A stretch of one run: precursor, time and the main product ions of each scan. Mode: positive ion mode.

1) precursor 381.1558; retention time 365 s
{"ms2": [[243.1016, 500], [261.1121, 428], [271.0967, 440], [303.1221, 626], [331.1169, 438], [348.1430, 429], [363.1430, 474], [365.1591, 476], [379.2609, 630], [381.1511, 999]]}

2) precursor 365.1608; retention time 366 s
{"ms2": [[217.0864, 472], [231.1019, 453], [243.1018, 502], [245.1175, 521], [259.1328, 430], [305.1363, 485], [333.1336, 418], [347.1476, 540], [363.1407, 585], [365.1564, 999]]}

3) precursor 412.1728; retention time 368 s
{"ms2": [[173.0961, 653], [201.0911, 668], [259.0969, 641], [275.0915, 682], [303.1222, 698], [319.1171, 999], [321.1308, 656], [365.1224, 979], [379.1375, 813], [397.1464, 656]]}

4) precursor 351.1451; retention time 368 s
{"ms2": [[189.0910, 355], [201.0911, 378], [203.1069, 385], [215.1069, 380], [231.1017, 509], [245.1174, 384], [273.1120, 490], [291.1212, 413], [320.1127, 443], [351.1403, 999]]}

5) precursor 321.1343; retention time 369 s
{"ms2": [[173.0963, 356], [189.0911, 315], [201.0911, 417], [203.1067, 308], [215.1068, 373], [217.0861, 357], [243.1016, 378], [261.1110, 484], [319.1510, 344], [321.1312, 999]]}

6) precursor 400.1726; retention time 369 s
{"ms2": [[135.0806, 702], [173.0964, 745], [189.0910, 737], [227.1068, 695], [255.1012, 676], [297.1125, 914], [307.1176, 786], [341.1391, 779], [343.1170, 777], [367.1376, 999]]}

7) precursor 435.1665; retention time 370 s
{"ms2": [[86.0970, 189], [180.1019, 176], [241.1220, 151], [269.1172, 166], [283.0967, 146], [297.1124, 154], [329.1373, 157], [357.1339, 156], [417.1533, 142], [435.1633, 999]]}

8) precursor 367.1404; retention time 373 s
{"ms2": [[229.0858, 911], [231.1018, 768], [245.1174, 999], [261.1117, 817], [273.1122, 762], [289.1068, 981], [307.1148, 800], [334.1268, 767], [336.1446, 779], [365.1558, 903]]}

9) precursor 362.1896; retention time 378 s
{"ms2": [[213.0916, 19], [227.1066, 24], [229.1226, 21], [241.1227, 22], [285.1122, 20], [301.1061, 19], [301.1429, 24], [303.1208, 23], [360.2725, 34], [362.1882, 999]]}

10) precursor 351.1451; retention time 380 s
{"ms2": [[173.0961, 258], [217.0862, 259], [231.1016, 314], [245.1171, 310], [273.1118, 293], [275.1270, 244], [291.1213, 355], [319.1156, 246], [333.1319, 259], [351.1408, 999]]}

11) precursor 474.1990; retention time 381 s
{"ms2": [[109.0652, 925], [127.0393, 955], [135.0807, 842], [179.0706, 964], [199.0757, 863], [231.1019, 969], [245.0809, 964], [285.1121, 985], [347.1132, 985], [379.1384, 999]]}

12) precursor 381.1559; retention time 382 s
{"ms2": [[229.0861, 429], [243.1017, 457], [245.1171, 463], [261.1123, 481], [289.1062, 447], [303.1225, 667], [331.1169, 434], [348.1434, 436], [363.1420, 536], [381.1519, 999]]}

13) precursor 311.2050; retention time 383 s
{"ms2": [[95.0861, 60], [109.1016, 101], [191.1067, 51], [205.0860, 54], [233.1173, 68], [237.1672, 94], [251.0911, 54], [251.1060, 70], [253.1224, 54], [311.2037, 999]]}

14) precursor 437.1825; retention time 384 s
{"ms2": [[287.1283, 332], [299.1280, 347], [327.1228, 372], [359.1489, 422], [387.1431, 353], [401.1598, 346], [405.1182, 371], [405.1505, 405], [435.1632, 555], [437.1797, 999]]}

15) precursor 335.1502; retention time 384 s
{"ms2": [[201.0914, 292], [215.1071, 300], [231.1017, 288], [257.1170, 291], [275.0912, 279], [275.1277, 333], [303.1212, 257], [304.1906, 503], [318.2063, 570], [335.1463, 999]]}

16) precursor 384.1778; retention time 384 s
{"ms2": [[231.1019, 904], [239.1067, 737], [253.1222, 805], [277.1068, 705], [281.1172, 812], [291.1226, 821], [319.1169, 791], [327.1223, 813], [337.1266, 816], [351.1441, 999]]}

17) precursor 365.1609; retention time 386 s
{"ms2": [[201.0910, 393], [215.1068, 366], [243.1020, 373], [245.1174, 364], [273.1123, 392], [287.1276, 431], [305.1362, 364], [334.1286, 431], [347.1474, 399], [365.1572, 999]]}

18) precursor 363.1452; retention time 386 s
{"ms2": [[215.1070, 324], [243.1015, 337], [257.1169, 318], [285.1118, 302], [287.1278, 277], [303.1213, 403], [345.1336, 271], [361.1618, 278], [361.2491, 296], [363.1415, 999]]}

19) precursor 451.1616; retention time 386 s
{"ms2": [[227.1065, 163], [299.1283, 172], [373.1270, 161], [403.1385, 170], [417.1538, 175], [433.1532, 158], [433.1838, 163], [435.1644, 200], [449.1794, 267], [451.1575, 999]]}

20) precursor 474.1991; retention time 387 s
{"ms2": [[109.0653, 710], [167.0706, 726], [241.1222, 734], [261.1119, 709], [291.1220, 717], [301.1068, 865], [301.1422, 711], [313.1068, 908], [347.1119, 912], [425.1432, 999]]}

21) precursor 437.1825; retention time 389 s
{"ms2": [[203.1069, 315], [269.1168, 318], [285.1123, 319], [287.1281, 313], [359.1494, 403], [387.1439, 315], [405.1544, 350], [419.1707, 311], [435.1636, 356], [437.1783, 999]]}

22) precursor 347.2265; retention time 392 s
{"ms2": [[95.0860, 88], [213.0911, 85], [215.1071, 83], [227.1069, 120], [243.1019, 97], [269.1170, 87], [287.1274, 143], [301.1437, 85], [315.1212, 100], [347.2247, 999]]}

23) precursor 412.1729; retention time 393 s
{"ms2": [[201.0915, 913], [215.1069, 981], [231.1015, 993], [243.1019, 856], [257.1171, 879], [259.0967, 949], [275.1280, 955], [319.1167, 891], [337.1248, 974], [365.1207, 999]]}

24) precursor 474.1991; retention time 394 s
{"ms2": [[181.0860, 922], [203.1069, 900], [213.0918, 999], [229.0860, 909], [243.1021, 954], [255.1018, 867], [259.0965, 958], [345.1334, 950], [439.1624, 853], [472.2708, 865]]}

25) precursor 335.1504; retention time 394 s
{"ms2": [[173.0962, 335], [215.1069, 388], [229.1226, 343], [231.1018, 300], [243.1016, 307], [257.1172, 314], [275.1277, 488], [304.1908, 456], [317.1379, 331], [335.1467, 999]]}

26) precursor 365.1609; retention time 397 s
{"ms2": [[215.1068, 375], [227.1067, 403], [231.1016, 390], [243.1016, 357], [245.1174, 395], [273.1118, 388], [287.1275, 474], [305.1371, 438], [347.1489, 430], [365.1569, 999]]}

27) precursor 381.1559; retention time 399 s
{"ms2": [[189.0910, 499], [201.0911, 480], [243.1020, 549], [257.1171, 470], [275.1275, 487], [287.1285, 485], [303.1224, 650], [321.1308, 520], [365.1594, 465], [381.1506, 999]]}

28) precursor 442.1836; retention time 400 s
{"ms2": [[231.1017, 683], [243.1010, 663], [257.0807, 673], [273.1117, 674], [289.1071, 789], [301.1071, 677], [349.1270, 711], [393.1535, 638], [395.1338, 999], [409.1493, 757]]}

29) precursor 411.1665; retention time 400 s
{"ms2": [[271.1330, 563], [273.1122, 803], [301.1071, 575], [317.1384, 735], [347.1486, 575], [361.1281, 791], [377.1594, 651], [393.1542, 782], [395.1696, 611], [411.1618, 999]]}

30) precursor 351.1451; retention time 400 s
{"ms2": [[213.0913, 342], [229.1226, 330], [231.1017, 463], [245.1174, 400], [259.0965, 379], [273.1121, 379], [291.1219, 513], [319.1162, 325], [349.1615, 348], [351.1408, 999]]}

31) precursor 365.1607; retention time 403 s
{"ms2": [[217.0859, 372], [229.1223, 397], [231.1020, 406], [245.1173, 498], [287.1277, 458], [305.1374, 509], [319.1530, 375], [333.1316, 520], [347.1485, 390], [365.1574, 999]]}

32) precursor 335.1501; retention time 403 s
{"ms2": [[131.1181, 341], [187.1120, 338], [189.0912, 313], [215.1070, 408], [229.1226, 362], [257.1170, 400], [275.1280, 461], [303.1211, 325], [333.1666, 339], [335.1463, 999]]}

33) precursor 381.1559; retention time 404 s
{"ms2": [[201.0907, 476], [243.1019, 634], [271.0968, 458], [287.1274, 466], [303.1223, 717], [305.1382, 475], [349.1263, 606], [363.1425, 491], [365.1593, 525], [381.1514, 999]]}

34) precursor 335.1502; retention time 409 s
{"ms2": [[173.0963, 320], [201.0913, 331], [215.1069, 401], [229.1224, 330], [243.1017, 323], [257.1172, 341], [275.1277, 452], [303.1215, 361], [333.1678, 336], [335.1456, 999]]}

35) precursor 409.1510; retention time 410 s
{"ms2": [[227.1066, 282], [255.1015, 262], [331.1176, 262], [331.1537, 332], [375.1431, 262], [377.1216, 279], [391.1743, 312], [393.1539, 276], [407.1677, 474], [409.1469, 999]]}

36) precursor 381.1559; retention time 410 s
{"ms2": [[201.0913, 495], [243.1016, 588], [245.1174, 465], [289.1064, 449], [303.1223, 592], [321.1332, 481], [347.1483, 430], [363.1422, 446], [363.1794, 458], [381.1506, 999]]}

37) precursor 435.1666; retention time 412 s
{"ms2": [[239.1064, 166], [255.1017, 142], [297.1122, 146], [311.1281, 130], [343.1165, 150], [359.1477, 127], [403.1388, 144], [417.1537, 147], [433.1841, 166], [435.1627, 999]]}

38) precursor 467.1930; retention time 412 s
{"ms2": [[313.1434, 351], [357.1338, 396], [373.1262, 370], [375.1417, 316], [389.1574, 317], [417.1541, 368], [419.1333, 408], [431.1692, 362], [465.1724, 631], [467.1885, 999]]}

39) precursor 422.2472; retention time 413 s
{"ms2": [[93.0704, 18], [131.0856, 21], [285.1121, 21], [287.1281, 19], [308.1775, 34], [329.1379, 19], [345.1324, 21], [386.2689, 22], [405.1541, 20], [422.2454, 999]]}

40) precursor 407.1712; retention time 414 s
{"ms2": [[94.0656, 255], [241.1225, 277], [269.1170, 261], [283.1328, 268], [287.1275, 288], [315.1228, 245], [329.1381, 301], [347.1474, 263], [375.1420, 290], [407.1682, 999]]}

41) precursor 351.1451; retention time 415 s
{"ms2": [[201.0912, 402], [203.1068, 419], [231.1018, 536], [245.1173, 464], [259.0963, 416], [273.1122, 506], [291.1221, 555], [319.1159, 410], [349.1615, 449], [351.1399, 999]]}

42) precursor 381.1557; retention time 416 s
{"ms2": [[215.1071, 448], [215.1277, 441], [229.1224, 380], [243.1018, 461], [261.1117, 458], [287.1270, 406], [289.1068, 432], [303.1222, 438], [350.1597, 540], [381.1511, 999]]}

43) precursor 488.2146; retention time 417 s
{"ms2": [[83.0498, 836], [147.0807, 663], [155.0706, 651], [213.0912, 940], [255.1015, 747], [259.0966, 823], [271.1339, 654], [301.1065, 655], [421.1496, 999], [457.1515, 717]]}

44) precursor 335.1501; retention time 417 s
{"ms2": [[173.0962, 360], [201.0912, 385], [215.1068, 416], [229.0974, 603], [229.1223, 364], [257.1170, 365], [275.1277, 528], [301.1434, 539], [319.1536, 517], [335.1457, 999]]}

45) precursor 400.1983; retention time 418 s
{"ms2": [[201.0912, 796], [245.1175, 786], [281.1173, 743], [289.1072, 759], [295.1332, 853], [305.1371, 999], [321.1330, 781], [333.1331, 761], [351.1429, 889], [365.1585, 794]]}

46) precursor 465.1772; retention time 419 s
{"ms2": [[109.0650, 131], [283.1322, 129], [299.1274, 130], [387.1435, 133], [417.1540, 135], [431.1695, 164], [433.1495, 154], [463.1568, 183], [463.1950, 195], [465.1729, 999]]}

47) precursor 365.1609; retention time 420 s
{"ms2": [[227.1068, 417], [229.1226, 361], [231.1018, 358], [245.1173, 458], [259.1330, 387], [273.1120, 394], [287.1277, 462], [305.1364, 503], [333.1325, 484], [365.1573, 999]]}

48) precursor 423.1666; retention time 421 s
{"ms2": [[285.1122, 244], [301.1429, 236], [345.1329, 250], [363.1415, 234], [391.1368, 266], [405.1539, 229], [407.1696, 233], [421.1472, 294], [421.1830, 334], [423.1626, 999]]}

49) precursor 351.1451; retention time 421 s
{"ms2": [[203.1068, 420], [231.1017, 491], [245.1173, 411], [259.0962, 380], [273.1126, 352], [291.1210, 545], [318.2063, 563], [319.1161, 374], [349.1618, 405], [351.1408, 999]]}

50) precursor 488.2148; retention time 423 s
{"ms2": [[95.0497, 863], [123.0807, 903], [163.0756, 845], [181.0860, 970], [201.0912, 912], [231.1018, 904], [243.1017, 999], [255.1015, 940], [439.1602, 866], [453.1755, 874]]}

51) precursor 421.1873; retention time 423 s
{"ms2": [[241.1222, 248], [257.1168, 240], [283.1334, 304], [315.1230, 280], [329.1383, 275], [343.1536, 271], [389.1209, 258], [389.1587, 282], [419.1685, 298], [421.1836, 999]]}

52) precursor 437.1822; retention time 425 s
{"ms2": [[283.1334, 220], [285.1123, 197], [343.1533, 201], [387.1436, 233], [403.1750, 234], [405.1543, 238], [419.1700, 233], [435.1624, 456], [435.1992, 226], [437.1783, 999]]}

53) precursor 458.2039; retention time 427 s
{"ms2": [[83.0497, 672], [109.0652, 802], [173.0962, 698], [217.0859, 754], [287.1277, 795], [301.1439, 722], [331.1176, 999], [363.1430, 945], [409.1484, 825], [423.1658, 739]]}

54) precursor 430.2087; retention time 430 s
{"ms2": [[163.0754, 690], [173.0962, 707], [191.0705, 770], [215.1068, 763], [247.0968, 999], [307.1156, 815], [311.1269, 765], [325.1438, 694], [335.1471, 759], [428.2183, 728]]}

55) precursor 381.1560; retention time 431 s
{"ms2": [[201.0912, 446], [203.1066, 412], [215.1068, 539], [229.1224, 406], [245.1171, 407], [289.1071, 472], [303.1221, 566], [305.1369, 428], [349.1274, 421], [381.1511, 999]]}

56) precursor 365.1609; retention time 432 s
{"ms2": [[215.1069, 365], [227.1068, 422], [243.1381, 356], [245.1175, 481], [273.1124, 421], [287.1275, 570], [305.1369, 500], [333.1320, 415], [363.1411, 389], [365.1574, 999]]}

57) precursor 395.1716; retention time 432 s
{"ms2": [[215.1067, 528], [229.1224, 422], [243.1017, 410], [257.1171, 590], [285.1122, 468], [303.1223, 503], [317.1378, 638], [363.1437, 458], [377.1586, 529], [395.1673, 999]]}

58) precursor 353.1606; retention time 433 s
{"ms2": [[173.0961, 189], [215.1065, 209], [233.1172, 239], [261.1126, 230], [275.1278, 241], [293.1359, 221], [303.1223, 219], [321.1316, 266], [335.1458, 187], [353.1575, 999]]}

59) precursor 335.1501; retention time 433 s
{"ms2": [[173.0963, 327], [201.0913, 350], [215.1070, 418], [229.1226, 346], [231.1018, 339], [257.1172, 336], [275.1262, 449], [303.1215, 342], [333.1679, 337], [335.1464, 999]]}

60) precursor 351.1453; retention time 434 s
{"ms2": [[187.1118, 337], [203.1069, 369], [215.1069, 334], [231.1020, 472], [245.1175, 423], [259.0966, 389], [273.1125, 434], [291.1209, 453], [349.1624, 378], [351.1408, 999]]}

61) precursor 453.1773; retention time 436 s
{"ms2": [[253.1219, 275], [343.1169, 283], [375.1425, 309], [403.1396, 280], [419.1701, 340], [435.1645, 325], [435.2011, 275], [451.1603, 358], [451.1903, 371], [453.1732, 999]]}

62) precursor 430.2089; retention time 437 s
{"ms2": [[219.1018, 999], [243.1022, 866], [257.1169, 888], [265.1219, 957], [303.1225, 894], [311.1289, 891], [321.1302, 881], [363.1444, 868], [381.1525, 931], [428.2787, 871]]}

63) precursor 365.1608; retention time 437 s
{"ms2": [[201.0912, 325], [215.1070, 329], [245.1173, 403], [259.1328, 351], [273.1122, 347], [287.1275, 381], [305.1371, 406], [333.1317, 419], [363.1419, 401], [365.1570, 999]]}

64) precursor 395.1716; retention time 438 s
{"ms2": [[201.0910, 464], [215.1067, 453], [257.1169, 633], [275.1274, 428], [301.1428, 460], [317.1374, 495], [345.1329, 428], [363.1435, 527], [377.1580, 412], [395.1676, 999]]}

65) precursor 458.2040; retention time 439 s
{"ms2": [[181.0861, 469], [261.1118, 450], [269.1167, 546], [303.1221, 631], [331.1163, 507], [349.1273, 556], [363.1414, 519], [391.1383, 572], [409.1489, 999], [423.1645, 502]]}

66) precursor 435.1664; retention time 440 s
{"ms2": [[269.1167, 145], [343.1175, 126], [343.1533, 137], [357.1711, 120], [359.1487, 119], [375.1406, 117], [403.1729, 117], [417.1901, 120], [433.1841, 157], [435.1626, 999]]}

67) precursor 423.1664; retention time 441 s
{"ms2": [[257.1175, 219], [271.0968, 225], [317.1384, 210], [329.1375, 263], [347.1479, 215], [375.1438, 243], [389.1591, 279], [421.1470, 281], [421.1833, 360], [423.1628, 999]]}

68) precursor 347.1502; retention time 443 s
{"ms2": [[201.0911, 261], [213.0912, 261], [227.1068, 380], [241.1224, 294], [243.1381, 256], [269.1174, 272], [287.1277, 508], [315.1220, 341], [345.2599, 281], [347.1467, 999]]}

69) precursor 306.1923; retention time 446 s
{"ms2": [[161.0962, 573], [179.1068, 577], [189.0911, 637], [207.1016, 776], [239.1279, 999], [245.1172, 967], [247.0969, 618], [247.1332, 647], [275.1274, 609], [304.2271, 828]]}

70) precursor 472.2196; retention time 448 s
{"ms2": [[109.0652, 664], [189.0913, 611], [231.1020, 562], [245.1172, 612], [317.1381, 579], [377.1597, 563], [391.1392, 613], [405.1534, 773], [423.1284, 631], [423.1648, 999]]}

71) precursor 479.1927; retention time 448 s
{"ms2": [[281.1173, 119], [297.1129, 141], [299.1270, 147], [311.1284, 155], [387.1434, 126], [401.1606, 139], [447.1637, 127], [477.1726, 167], [477.2066, 185], [479.1883, 999]]}

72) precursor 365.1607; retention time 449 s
{"ms2": [[173.0964, 360], [215.1068, 355], [227.1069, 399], [245.1173, 531], [273.1120, 408], [287.1273, 535], [305.1371, 493], [333.1327, 435], [363.1787, 366], [365.1569, 999]]}

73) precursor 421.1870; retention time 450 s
{"ms2": [[269.1170, 237], [283.1327, 232], [299.1277, 237], [311.1282, 255], [343.1545, 290], [389.1592, 247], [403.1745, 228], [419.1684, 334], [419.2605, 306], [421.1834, 999]]}

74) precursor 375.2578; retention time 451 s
{"ms2": [[71.0862, 147], [99.0809, 163], [163.1116, 80], [255.1014, 86], [255.1381, 73], [315.1218, 110], [315.1583, 80], [343.1164, 92], [343.1525, 87], [375.2561, 999]]}

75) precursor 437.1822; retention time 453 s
{"ms2": [[285.1121, 216], [308.2580, 232], [327.1225, 233], [345.1324, 206], [389.1588, 189], [403.1748, 224], [405.1537, 224], [435.1625, 328], [435.1992, 275], [437.1783, 999]]}

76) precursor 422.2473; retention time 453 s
{"ms2": [[93.0703, 25], [119.0857, 28], [133.1013, 21], [164.1071, 21], [301.1435, 23], [308.1782, 21], [329.1371, 22], [345.1325, 22], [389.1583, 23], [422.2456, 999]]}

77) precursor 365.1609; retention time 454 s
{"ms2": [[201.0910, 329], [227.1068, 410], [231.1019, 338], [245.1175, 410], [273.1119, 392], [287.1278, 413], [305.1369, 449], [333.1324, 411], [363.1402, 332], [365.1573, 999]]}

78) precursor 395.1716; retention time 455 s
{"ms2": [[215.1069, 391], [229.1225, 419], [257.1171, 439], [275.1273, 410], [301.1434, 415], [303.1227, 496], [317.1375, 539], [363.1421, 505], [377.1595, 462], [395.1678, 999]]}

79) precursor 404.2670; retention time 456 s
{"ms2": [[136.0618, 999], [253.1220, 56], [267.1375, 49], [283.1327, 53], [299.1270, 49], [343.1531, 81], [345.1320, 59], [371.1480, 51], [373.1644, 54], [404.2651, 506]]}

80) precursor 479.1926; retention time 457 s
{"ms2": [[369.1318, 145], [401.1588, 140], [403.1744, 140], [429.1544, 146], [431.1700, 139], [447.1642, 198], [461.1809, 138], [477.1728, 179], [477.2107, 213], [479.1887, 999]]}

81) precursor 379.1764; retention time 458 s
{"ms2": [[241.1223, 419], [245.1171, 440], [259.1327, 416], [287.1276, 450], [301.1433, 449], [319.1530, 524], [329.1382, 433], [361.1643, 490], [377.1567, 456], [379.1729, 999]]}

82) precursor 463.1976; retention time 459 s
{"ms2": [[325.1434, 117], [339.1584, 118], [371.1482, 139], [385.1638, 146], [415.1751, 115], [431.1329, 117], [431.1702, 126], [461.1785, 181], [461.2161, 134], [463.1935, 999]]}

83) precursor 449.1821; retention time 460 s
{"ms2": [[216.1746, 117], [239.1064, 109], [283.1322, 112], [311.1284, 122], [339.1232, 104], [415.1746, 109], [417.1542, 146], [431.1701, 126], [447.2000, 148], [449.1781, 999]]}

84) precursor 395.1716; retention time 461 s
{"ms2": [[229.1228, 403], [229.1435, 999], [257.1172, 408], [303.1222, 461], [317.1375, 533], [345.1334, 402], [345.1697, 419], [363.1422, 531], [377.1596, 422], [395.1680, 871]]}

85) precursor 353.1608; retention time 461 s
{"ms2": [[173.0963, 583], [201.0911, 507], [215.1068, 611], [233.1172, 529], [261.1121, 601], [275.1276, 609], [293.1380, 555], [321.1309, 550], [321.1684, 767], [353.1577, 999]]}

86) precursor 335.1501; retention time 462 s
{"ms2": [[187.1119, 279], [201.0912, 282], [215.1070, 364], [243.1017, 265], [259.1327, 269], [275.1279, 448], [303.1223, 351], [317.1385, 272], [333.1681, 386], [335.1465, 999]]}

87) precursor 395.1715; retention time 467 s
{"ms2": [[243.1022, 441], [257.1169, 425], [259.1332, 403], [275.1277, 482], [285.1125, 457], [303.1219, 505], [317.1381, 440], [345.1326, 417], [363.1425, 525], [395.1669, 999]]}

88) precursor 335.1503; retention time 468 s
{"ms2": [[187.1120, 301], [201.0913, 332], [215.1070, 421], [229.1225, 350], [243.1019, 331], [257.1174, 335], [275.1266, 521], [303.1224, 348], [333.1682, 403], [335.1466, 999]]}

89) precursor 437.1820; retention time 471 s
{"ms2": [[227.1067, 184], [299.1268, 205], [343.1538, 185], [345.1324, 205], [359.1479, 227], [389.1594, 212], [403.1747, 201], [435.1624, 336], [435.1986, 319], [437.1781, 999]]}

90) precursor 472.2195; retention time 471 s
{"ms2": [[95.0859, 989], [167.0698, 717], [181.0858, 786], [185.0961, 679], [257.1170, 704], [287.1273, 720], [363.1430, 696], [377.1597, 784], [391.1384, 684], [423.1631, 999]]}

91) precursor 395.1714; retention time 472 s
{"ms2": [[215.1068, 428], [227.1070, 434], [229.1223, 428], [257.1173, 461], [275.1278, 456], [303.1219, 492], [317.1377, 459], [345.1337, 491], [363.1427, 468], [395.1669, 999]]}

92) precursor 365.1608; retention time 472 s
{"ms2": [[217.1227, 330], [245.1175, 379], [259.1331, 320], [273.1122, 443], [287.1275, 390], [289.1432, 362], [305.1371, 439], [333.1327, 421], [363.1788, 403], [365.1566, 999]]}

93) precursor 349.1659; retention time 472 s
{"ms2": [[215.1070, 311], [229.1225, 353], [271.1330, 357], [273.1486, 296], [289.1068, 335], [289.1430, 369], [317.1382, 369], [347.1471, 306], [347.1839, 303], [349.1628, 999]]}

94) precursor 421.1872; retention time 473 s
{"ms2": [[269.1178, 170], [283.1332, 202], [285.1483, 181], [329.1385, 198], [343.1538, 197], [361.1645, 184], [389.1591, 248], [403.1747, 197], [419.1680, 308], [421.1835, 999]]}

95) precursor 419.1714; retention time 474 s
{"ms2": [[239.1067, 174], [253.1219, 167], [281.1172, 159], [283.1326, 174], [299.1279, 157], [359.1478, 219], [387.1424, 177], [417.1526, 180], [417.1889, 284], [419.1678, 999]]}

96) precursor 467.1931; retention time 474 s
{"ms2": [[213.0907, 241], [269.1176, 253], [297.1125, 250], [313.1436, 249], [357.1337, 242], [389.1592, 271], [417.1549, 297], [419.1700, 305], [433.1856, 290], [467.1886, 999]]}

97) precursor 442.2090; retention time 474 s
{"ms2": [[161.0959, 660], [177.0910, 656], [243.1021, 641], [245.1173, 613], [257.1169, 680], [273.1118, 849], [289.1425, 642], [303.1229, 697], [333.1317, 701], [393.1546, 999]]}

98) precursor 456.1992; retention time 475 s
{"ms2": [[93.0705, 793], [167.0705, 791], [189.0911, 779], [201.0911, 791], [229.1224, 802], [245.1173, 818], [289.1072, 787], [303.1223, 766], [399.1811, 788], [409.1469, 999]]}

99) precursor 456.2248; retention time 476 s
{"ms2": [[83.0497, 670], [231.1019, 674], [257.1171, 650], [289.1065, 647], [301.1437, 705], [345.1327, 746], [347.1481, 919], [361.1650, 777], [407.1712, 999], [421.1854, 779]]}

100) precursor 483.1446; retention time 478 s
{"ms2": [[59.0499, 320], [85.0654, 273], [89.0426, 264], [93.0704, 388], [105.0703, 240], [119.0857, 265], [141.0734, 282], [147.1171, 245], [275.2009, 248], [483.1420, 999]]}

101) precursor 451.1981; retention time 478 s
{"ms2": [[313.1428, 257], [329.1383, 222], [357.1692, 243], [373.1649, 287], [401.1591, 230], [403.1742, 212], [419.1690, 206], [449.1776, 538], [449.2155, 251], [451.1934, 999]]}

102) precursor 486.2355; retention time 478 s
{"ms2": [[119.0858, 730], [167.0703, 641], [285.1116, 640], [287.1277, 640], [299.1280, 788], [301.1430, 637], [359.1477, 879], [419.1688, 732], [437.1808, 999], [451.1962, 695]]}

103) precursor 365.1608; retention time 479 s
{"ms2": [[173.0964, 279], [199.1118, 296], [227.1069, 382], [245.1175, 380], [273.1123, 381], [287.1281, 341], [305.1369, 424], [333.1323, 391], [363.1773, 295], [365.1567, 999]]}

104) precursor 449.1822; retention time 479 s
{"ms2": [[136.1121, 231], [215.1063, 113], [283.1331, 113], [373.1635, 110], [389.1591, 127], [417.1541, 103], [431.2058, 128], [447.1623, 117], [447.1994, 226], [449.1782, 999]]}

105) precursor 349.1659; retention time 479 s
{"ms2": [[215.1070, 307], [229.1224, 388], [243.1382, 302], [271.1328, 361], [289.1067, 279], [289.1430, 468], [317.1378, 366], [347.1475, 335], [347.1834, 351], [349.1626, 999]]}

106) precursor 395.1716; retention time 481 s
{"ms2": [[201.0910, 471], [215.1072, 481], [231.1020, 484], [257.1173, 599], [275.1283, 502], [285.1122, 479], [303.1225, 523], [317.1381, 635], [361.2011, 480], [395.1662, 999]]}

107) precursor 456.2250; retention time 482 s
{"ms2": [[119.0858, 649], [189.0910, 656], [215.1069, 654], [257.1176, 690], [285.1113, 694], [303.1215, 716], [361.1641, 704], [389.1591, 764], [407.1702, 999], [421.1854, 710]]}

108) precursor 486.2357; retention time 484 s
{"ms2": [[93.0704, 682], [107.0859, 688], [141.0546, 665], [163.0752, 763], [229.1224, 632], [299.1277, 704], [391.1753, 789], [405.1543, 887], [419.1693, 999], [437.1802, 858]]}

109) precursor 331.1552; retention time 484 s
{"ms2": [[211.1119, 236], [227.1068, 220], [229.1225, 223], [243.1382, 229], [271.0964, 249], [271.1330, 401], [299.1276, 255], [329.1377, 271], [329.1741, 350], [331.1531, 999]]}

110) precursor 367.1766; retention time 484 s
{"ms2": [[201.0913, 410], [215.1068, 390], [229.1227, 548], [231.1021, 400], [257.1174, 432], [275.1274, 429], [289.1428, 457], [317.1378, 388], [335.1473, 520], [367.1716, 999]]}

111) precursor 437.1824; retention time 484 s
{"ms2": [[283.1328, 202], [285.1122, 191], [299.1279, 227], [389.1590, 203], [405.1536, 212], [419.2066, 196], [421.1851, 201], [435.1624, 266], [435.1989, 373], [437.1783, 999]]}

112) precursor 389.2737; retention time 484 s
{"ms2": [[97.1017, 108], [109.1016, 101], [125.0963, 177], [135.0805, 100], [203.1279, 139], [253.1222, 95], [269.1176, 106], [277.2161, 132], [329.1369, 125], [389.2722, 999]]}

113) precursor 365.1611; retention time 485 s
{"ms2": [[227.1069, 371], [229.1225, 357], [245.1178, 414], [273.1121, 364], [287.1276, 399], [289.1433, 338], [305.1368, 431], [333.1321, 385], [363.1787, 461], [365.1567, 999]]}

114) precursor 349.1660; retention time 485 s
{"ms2": [[128.1436, 380], [215.1070, 363], [229.1225, 469], [257.1172, 387], [271.1332, 463], [289.1432, 518], [317.1380, 539], [347.1472, 394], [347.1840, 431], [349.1619, 999]]}

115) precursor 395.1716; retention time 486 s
{"ms2": [[203.1068, 397], [215.1069, 522], [257.1177, 517], [275.1284, 456], [301.1435, 393], [303.1224, 499], [317.1374, 464], [361.1638, 424], [363.1419, 525], [395.1671, 999]]}

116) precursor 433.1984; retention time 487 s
{"ms2": [[255.1015, 759], [283.1330, 795], [297.1489, 867], [313.1429, 803], [343.1176, 799], [343.1539, 778], [357.1705, 887], [385.1644, 778], [403.1750, 999], [417.1902, 800]]}

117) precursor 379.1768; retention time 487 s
{"ms2": [[241.1225, 359], [245.1177, 335], [259.1334, 404], [287.1279, 408], [301.1435, 410], [319.1521, 443], [347.1488, 490], [377.1573, 357], [377.1952, 420], [379.1731, 999]]}

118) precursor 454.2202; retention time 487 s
{"ms2": [[109.0651, 566], [227.1069, 574], [243.1024, 670], [269.1169, 595], [285.1125, 591], [287.1282, 845], [303.1222, 580], [361.1641, 568], [363.1427, 628], [407.1702, 999]]}

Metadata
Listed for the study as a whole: Synechococcus, environmental samples
Acquired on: Q Exactive HF-X
Preparation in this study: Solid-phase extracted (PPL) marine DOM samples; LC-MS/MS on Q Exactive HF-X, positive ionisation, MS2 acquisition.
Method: positive mode, MS2, Q Exactive HF-X
Project: DOM Interlab-LCMS 2021 - lab 18
